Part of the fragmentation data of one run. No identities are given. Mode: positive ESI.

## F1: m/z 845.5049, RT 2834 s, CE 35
mz 439.254 abund 4,
mz 453.302 abund 10,
mz 465.345 abund 6,
mz 533.348 abund 2,
mz 535.306 abund 100,
mz 536.319 abund 2,
mz 541.254 abund 2,
mz 551.296 abund 76,
mz 552.301 abund 5,
mz 683.409 abund 3,
mz 733.498 abund 5,
mz 747.529 abund 14,
mz 775.389 abund 8

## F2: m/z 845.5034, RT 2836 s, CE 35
mz 439.275 abund 4,
mz 453.269 abund 10,
mz 465.288 abund 5,
mz 533.316 abund 4,
mz 535.291 abund 100,
mz 551.334 abund 82,
mz 552.349 abund 5,
mz 683.569 abund 3,
mz 733.519 abund 5,
mz 747.451 abund 14,
mz 775.385 abund 8

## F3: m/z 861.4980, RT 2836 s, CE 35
mz 439.341 abund 6,
mz 453.379 abund 8,
mz 531.340 abund 6,
mz 532.342 abund 8,
mz 533.357 abund 8,
mz 535.403 abund 10,
mz 549.328 abund 23,
mz 550.331 abund 26,
mz 551.326 abund 84,
mz 552.364 abund 38,
mz 553.366 abund 16,
mz 567.385 abund 10,
mz 663.311 abund 11,
mz 681.373 abund 21,
mz 699.515 abund 7,
mz 721.474 abund 14,
mz 733.445 abund 72,
mz 745.483 abund 5,
mz 749.422 abund 8,
mz 761.734 abund 6,
mz 762.593 abund 19,
mz 763.479 abund 54,
mz 773.662 abund 8,
mz 774.555 abund 34,
mz 775.473 abund 82,
mz 791.476 abund 8,
mz 842.501 abund 100,
mz 843.490 abund 84

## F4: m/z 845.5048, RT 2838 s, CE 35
mz 439.223 abund 4,
mz 453.229 abund 11,
mz 465.222 abund 5,
mz 533.357 abund 4,
mz 535.301 abund 100,
mz 536.353 abund 2,
mz 541.189 abund 2,
mz 551.281 abund 97,
mz 552.281 abund 8,
mz 683.518 abund 2,
mz 733.456 abund 5,
mz 747.397 abund 17,
mz 775.454 abund 9

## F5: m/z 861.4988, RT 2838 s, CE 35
mz 453.278 abund 9,
mz 532.400 abund 8,
mz 533.435 abund 7,
mz 535.359 abund 8,
mz 549.304 abund 27,
mz 550.310 abund 24,
mz 551.335 abund 78,
mz 552.359 abund 35,
mz 553.364 abund 17,
mz 567.422 abund 8,
mz 663.459 abund 10,
mz 676.449 abund 6,
mz 677.494 abund 8,
mz 681.441 abund 18,
mz 694.397 abund 7,
mz 699.522 abund 7,
mz 721.348 abund 12,
mz 732.574 abund 8,
mz 733.443 abund 63,
mz 749.508 abund 7,
mz 762.489 abund 18,
mz 763.451 abund 55,
mz 773.700 abund 11,
mz 774.460 abund 41,
mz 775.451 abund 77,
mz 791.467 abund 9,
mz 842.461 abund 100,
mz 843.481 abund 99

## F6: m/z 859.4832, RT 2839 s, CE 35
mz 453.243 abund 3,
mz 531.305 abund 10,
mz 533.426 abund 8,
mz 549.310 abund 34,
mz 550.270 abund 6,
mz 551.286 abund 41,
mz 565.446 abund 6,
mz 567.360 abund 3,
mz 579.345 abund 3,
mz 647.344 abund 3,
mz 675.367 abund 5,
mz 676.402 abund 4,
mz 693.411 abund 8,
mz 697.413 abund 2,
mz 705.499 abund 7,
mz 731.528 abund 4,
mz 743.420 abund 2,
mz 747.369 abund 4,
mz 761.407 abund 19,
mz 773.374 abund 65,
mz 789.362 abund 2,
mz 831.474 abund 2,
mz 841.456 abund 100

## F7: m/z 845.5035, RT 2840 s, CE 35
mz 439.342 abund 5,
mz 453.245 abund 12,
mz 465.327 abund 5,
mz 469.251 abund 2,
mz 533.280 abund 5,
mz 534.458 abund 14,
mz 535.343 abund 81,
mz 551.334 abund 100,
mz 552.354 abund 13,
mz 553.340 abund 3,
mz 683.491 abund 3,
mz 733.424 abund 5,
mz 747.445 abund 16,
mz 775.421 abund 10

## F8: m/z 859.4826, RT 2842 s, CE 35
mz 385.291 abund 2,
mz 439.248 abund 2,
mz 451.287 abund 2,
mz 453.205 abund 4,
mz 531.309 abund 12,
mz 533.365 abund 10,
mz 549.292 abund 32,
mz 551.209 abund 49,
mz 565.375 abund 7,
mz 567.375 abund 4,
mz 579.422 abund 4,
mz 619.326 abund 2,
mz 647.401 abund 5,
mz 661.433 abund 3,
mz 675.398 abund 9,
mz 676.429 abund 5,
mz 693.481 abund 11,
mz 705.383 abund 10,
mz 731.436 abund 5,
mz 743.484 abund 3,
mz 747.411 abund 3,
mz 761.434 abund 19,
mz 773.402 abund 100,
mz 789.303 abund 2,
mz 790.395 abund 2,
mz 831.410 abund 2,
mz 841.436 abund 100

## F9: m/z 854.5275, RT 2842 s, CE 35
mz 365.156 abund 10,
mz 447.295 abund 13,
mz 503.224 abund 18,
mz 527.465 abund 15,
mz 541.436 abund 25,
mz 545.438 abund 26,
mz 549.427 abund 7,
mz 559.350 abund 100,
mz 575.249 abund 8,
mz 576.247 abund 9,
mz 605.332 abund 18,
mz 623.322 abund 35,
mz 627.738 abund 7,
mz 639.283 abund 32,
mz 656.459 abund 25,
mz 657.428 abund 9,
mz 659.514 abund 13,
mz 665.447 abund 9,
mz 685.339 abund 8,
mz 689.285 abund 11,
mz 691.333 abund 11,
mz 692.480 abund 8,
mz 703.466 abund 15,
mz 795.511 abund 10,
mz 801.248 abund 32,
mz 807.597 abund 7,
mz 819.110 abund 15,
mz 831.205 abund 7

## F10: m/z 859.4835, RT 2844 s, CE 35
mz 385.291 abund 2,
mz 453.261 abund 2,
mz 531.344 abund 6,
mz 533.414 abund 8,
mz 549.295 abund 19,
mz 550.571 abund 5,
mz 551.369 abund 23,
mz 565.313 abund 6,
mz 567.419 abund 4,
mz 579.341 abund 3,
mz 633.381 abund 3,
mz 647.414 abund 4,
mz 675.409 abund 8,
mz 676.475 abund 6,
mz 693.458 abund 11,
mz 705.430 abund 10,
mz 731.501 abund 3,
mz 747.471 abund 2,
mz 761.578 abund 9,
mz 773.396 abund 100,
mz 841.442 abund 57

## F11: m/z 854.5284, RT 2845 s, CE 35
mz 275.263 abund 10,
mz 291.245 abund 17,
mz 365.288 abund 7,
mz 497.177 abund 10,
mz 501.329 abund 9,
mz 503.257 abund 17,
mz 541.468 abund 27,
mz 545.280 abund 12,
mz 559.374 abund 100,
mz 575.024 abund 28,
mz 576.285 abund 10,
mz 621.420 abund 7,
mz 623.413 abund 27,
mz 625.583 abund 7,
mz 627.112 abund 9,
mz 639.369 abund 55,
mz 641.553 abund 11,
mz 649.327 abund 8,
mz 655.443 abund 13,
mz 656.422 abund 38,
mz 657.370 abund 17,
mz 682.524 abund 10,
mz 703.369 abund 17,
mz 771.398 abund 9,
mz 779.594 abund 8,
mz 785.361 abund 9,
mz 801.057 abund 8,
mz 836.443 abund 9

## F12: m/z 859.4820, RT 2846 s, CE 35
mz 531.326 abund 3,
mz 533.334 abund 6,
mz 549.317 abund 15,
mz 550.329 abund 7,
mz 551.303 abund 17,
mz 565.275 abund 6,
mz 567.265 abund 4,
mz 579.341 abund 3,
mz 633.369 abund 2,
mz 647.379 abund 4,
mz 675.404 abund 8,
mz 676.354 abund 4,
mz 693.560 abund 9,
mz 705.501 abund 10,
mz 731.553 abund 3,
mz 761.394 abund 6,
mz 773.392 abund 100,
mz 841.461 abund 37

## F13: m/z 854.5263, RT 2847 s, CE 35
mz 254.232 abund 13,
mz 275.210 abund 15,
mz 291.128 abund 12,
mz 349.233 abund 13,
mz 503.296 abund 22,
mz 541.483 abund 19,
mz 545.322 abund 24,
mz 555.287 abund 12,
mz 559.392 abund 100,
mz 576.373 abund 13,
mz 605.292 abund 28,
mz 623.342 abund 57,
mz 638.766 abund 21,
mz 639.547 abund 40,
mz 656.497 abund 50,
mz 657.515 abund 29,
mz 674.363 abund 14,
mz 692.525 abund 27,
mz 703.511 abund 12,
mz 722.386 abund 12,
mz 785.330 abund 11,
mz 800.375 abund 12,
mz 801.380 abund 19,
mz 818.330 abund 14,
mz 819.275 abund 18,
mz 834.243 abund 15,
mz 835.401 abund 14,
mz 836.398 abund 27

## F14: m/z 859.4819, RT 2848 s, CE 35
mz 385.224 abund 3,
mz 533.326 abund 7,
mz 549.316 abund 15,
mz 550.308 abund 13,
mz 551.375 abund 13,
mz 565.346 abund 5,
mz 567.347 abund 3,
mz 579.324 abund 3,
mz 633.371 abund 2,
mz 647.347 abund 3,
mz 675.408 abund 9,
mz 676.372 abund 4,
mz 693.376 abund 10,
mz 705.433 abund 8,
mz 731.433 abund 7,
mz 761.450 abund 4,
mz 773.389 abund 100,
mz 841.450 abund 31

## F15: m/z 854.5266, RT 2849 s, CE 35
mz 253.277 abund 12,
mz 291.240 abund 34,
mz 365.222 abund 26,
mz 503.351 abund 29,
mz 541.273 abund 26,
mz 553.304 abund 10,
mz 559.284 abund 100,
mz 604.775 abund 11,
mz 605.569 abund 22,
mz 621.523 abund 16,
mz 623.463 abund 40,
mz 627.551 abund 15,
mz 638.806 abund 26,
mz 639.523 abund 44,
mz 641.241 abund 33,
mz 655.282 abund 16,
mz 656.416 abund 52,
mz 657.381 abund 16,
mz 681.770 abund 15,
mz 692.544 abund 15,
mz 740.925 abund 16,
mz 800.585 abund 20,
mz 801.327 abund 23,
mz 818.380 abund 34,
mz 819.392 abund 13,
mz 822.291 abund 10,
mz 835.538 abund 13,
mz 837.242 abund 24

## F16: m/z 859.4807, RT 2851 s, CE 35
mz 385.334 abund 2,
mz 533.308 abund 8,
mz 549.289 abund 20,
mz 550.293 abund 18,
mz 551.318 abund 15,
mz 565.265 abund 6,
mz 567.387 abund 6,
mz 579.356 abund 3,
mz 633.505 abund 2,
mz 647.373 abund 4,
mz 661.352 abund 3,
mz 675.367 abund 8,
mz 676.338 abund 5,
mz 693.355 abund 9,
mz 705.461 abund 9,
mz 719.404 abund 3,
mz 731.394 abund 20,
mz 761.512 abund 5,
mz 772.878 abund 5,
mz 773.506 abund 100,
mz 841.422 abund 32

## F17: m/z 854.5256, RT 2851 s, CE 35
mz 313.305 abund 13,
mz 349.294 abund 17,
mz 365.247 abund 17,
mz 413.066 abund 15,
mz 435.360 abund 14,
mz 523.199 abund 13,
mz 529.254 abund 22,
mz 545.481 abund 19,
mz 559.370 abund 100,
mz 561.413 abund 15,
mz 575.223 abund 20,
mz 605.573 abund 15,
mz 623.747 abund 34,
mz 627.712 abund 14,
mz 639.370 abund 57,
mz 656.281 abund 44,
mz 657.421 abund 44,
mz 682.448 abund 14,
mz 703.289 abund 15,
mz 734.205 abund 15,
mz 767.516 abund 19,
mz 805.444 abund 29,
mz 811.160 abund 15,
mz 818.310 abund 32,
mz 819.315 abund 15,
mz 836.293 abund 27,
mz 837.331 abund 30,
mz 844.862 abund 16

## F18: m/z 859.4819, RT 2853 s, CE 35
mz 533.327 abund 10,
mz 549.311 abund 19,
mz 550.294 abund 17,
mz 551.304 abund 12,
mz 565.273 abund 6,
mz 567.341 abund 7,
mz 619.453 abund 2,
mz 621.468 abund 2,
mz 633.364 abund 3,
mz 647.392 abund 3,
mz 661.275 abund 3,
mz 663.435 abund 2,
mz 675.403 abund 4,
mz 676.371 abund 4,
mz 693.457 abund 8,
mz 705.477 abund 7,
mz 719.393 abund 4,
mz 731.484 abund 50,
mz 743.541 abund 3,
mz 761.361 abund 5,
mz 773.385 abund 100,
mz 789.468 abund 2,
mz 813.431 abund 2,
mz 840.884 abund 3,
mz 841.490 abund 34,
mz 842.517 abund 2

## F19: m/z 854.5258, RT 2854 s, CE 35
mz 273.298 abund 27,
mz 275.246 abund 18,
mz 291.266 abund 23,
mz 347.305 abund 15,
mz 365.264 abund 19,
mz 437.324 abund 25,
mz 501.417 abund 20,
mz 527.470 abund 18,
mz 559.434 abund 62,
mz 575.289 abund 21,
mz 576.199 abund 16,
mz 605.476 abund 24,
mz 623.473 abund 26,
mz 627.444 abund 30,
mz 628.364 abund 30,
mz 639.343 abund 68,
mz 656.482 abund 100,
mz 657.546 abund 34,
mz 681.483 abund 19,
mz 682.464 abund 19,
mz 687.478 abund 20,
mz 692.417 abund 20,
mz 749.531 abund 18,
mz 778.562 abund 15,
mz 785.305 abund 20,
mz 795.452 abund 17,
mz 801.305 abund 16,
mz 837.799 abund 15

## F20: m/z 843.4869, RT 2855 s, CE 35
mz 439.251 abund 3,
mz 453.251 abund 5,
mz 533.288 abund 100,
mz 534.373 abund 3,
mz 535.352 abund 8,
mz 549.345 abund 5,
mz 551.272 abund 79,
mz 552.346 abund 3,
mz 681.528 abund 3,
mz 731.416 abund 4,
mz 745.417 abund 12

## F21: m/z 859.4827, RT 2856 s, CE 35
mz 439.228 abund 2,
mz 533.348 abund 9,
mz 549.313 abund 15,
mz 550.331 abund 8,
mz 551.274 abund 16,
mz 565.283 abund 4,
mz 567.320 abund 6,
mz 621.434 abund 2,
mz 623.426 abund 2,
mz 633.376 abund 2,
mz 647.410 abund 3,
mz 651.478 abund 2,
mz 661.363 abund 4,
mz 663.397 abund 3,
mz 675.413 abund 4,
mz 693.387 abund 4,
mz 701.343 abund 3,
mz 703.335 abund 2,
mz 705.433 abund 3,
mz 719.410 abund 4,
mz 731.405 abund 73,
mz 761.465 abund 5,
mz 773.385 abund 100,
mz 841.437 abund 46

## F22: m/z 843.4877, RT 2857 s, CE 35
mz 439.322 abund 4,
mz 453.303 abund 8,
mz 533.296 abund 100,
mz 534.345 abund 3,
mz 535.361 abund 11,
mz 549.420 abund 6,
mz 551.318 abund 94,
mz 681.538 abund 4,
mz 731.413 abund 4,
mz 745.448 abund 9

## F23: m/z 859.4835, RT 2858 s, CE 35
mz 533.304 abund 5,
mz 549.334 abund 13,
mz 550.508 abund 5,
mz 551.338 abund 14,
mz 567.398 abund 3,
mz 661.497 abund 2,
mz 693.445 abund 2,
mz 703.350 abund 4,
mz 719.484 abund 3,
mz 721.422 abund 3,
mz 731.385 abund 56,
mz 743.459 abund 3,
mz 761.385 abund 6,
mz 773.388 abund 100,
mz 841.465 abund 38

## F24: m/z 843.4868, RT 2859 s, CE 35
mz 439.216 abund 4,
mz 453.309 abund 7,
mz 533.311 abund 92,
mz 534.358 abund 3,
mz 535.314 abund 9,
mz 549.376 abund 7,
mz 551.274 abund 100,
mz 552.246 abund 3,
mz 681.463 abund 3,
mz 731.385 abund 4,
mz 745.397 abund 8

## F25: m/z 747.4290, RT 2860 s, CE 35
mz 469.262 abund 28,
mz 519.317 abund 100

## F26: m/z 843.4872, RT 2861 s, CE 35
mz 439.268 abund 4,
mz 453.321 abund 8,
mz 533.305 abund 90,
mz 534.526 abund 3,
mz 535.324 abund 9,
mz 549.262 abund 6,
mz 551.292 abund 100,
mz 552.474 abund 3,
mz 681.533 abund 2,
mz 731.370 abund 4,
mz 745.424 abund 8

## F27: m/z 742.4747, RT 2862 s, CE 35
mz 285.314 abund 3,
mz 335.210 abund 8,
mz 435.274 abund 2,
mz 527.415 abund 22,
mz 545.305 abund 100,
mz 563.355 abund 4,
mz 607.375 abund 2,
mz 655.438 abund 6,
mz 670.953 abund 3,
mz 671.568 abund 3,
mz 689.375 abund 35,
mz 692.829 abund 5,
mz 693.517 abund 6,
mz 706.493 abund 4,
mz 707.271 abund 18

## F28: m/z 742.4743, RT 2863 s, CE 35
mz 335.266 abund 4,
mz 509.237 abund 2,
mz 527.420 abund 25,
mz 545.323 abund 100,
mz 562.701 abund 2,
mz 563.416 abund 4,
mz 607.332 abund 3,
mz 671.451 abund 5,
mz 684.037 abund 2,
mz 689.391 abund 39,
mz 693.059 abund 5,
mz 706.980 abund 32,
mz 727.851 abund 3

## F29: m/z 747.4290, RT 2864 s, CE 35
mz 469.251 abund 27,
mz 519.302 abund 100

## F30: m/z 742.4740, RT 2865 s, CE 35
mz 285.216 abund 3,
mz 335.302 abund 4,
mz 429.323 abund 2,
mz 453.464 abund 3,
mz 509.328 abund 3,
mz 527.460 abund 22,
mz 545.427 abund 100,
mz 562.968 abund 3,
mz 671.324 abund 6,
mz 684.128 abund 3,
mz 689.443 abund 33,
mz 693.260 abund 5,
mz 706.500 abund 5,
mz 707.191 abund 15

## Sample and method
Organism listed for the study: Eucommia ulmoides
MS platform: LTQ-FT (Thermo Fisher Scientific)
Sample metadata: isolate: KDRI2022_SE33_EU0001; tissue: leaf; organism: Eucommia ulmoides
Dataset: Eucommia ulmoides leaf metabolite analysis
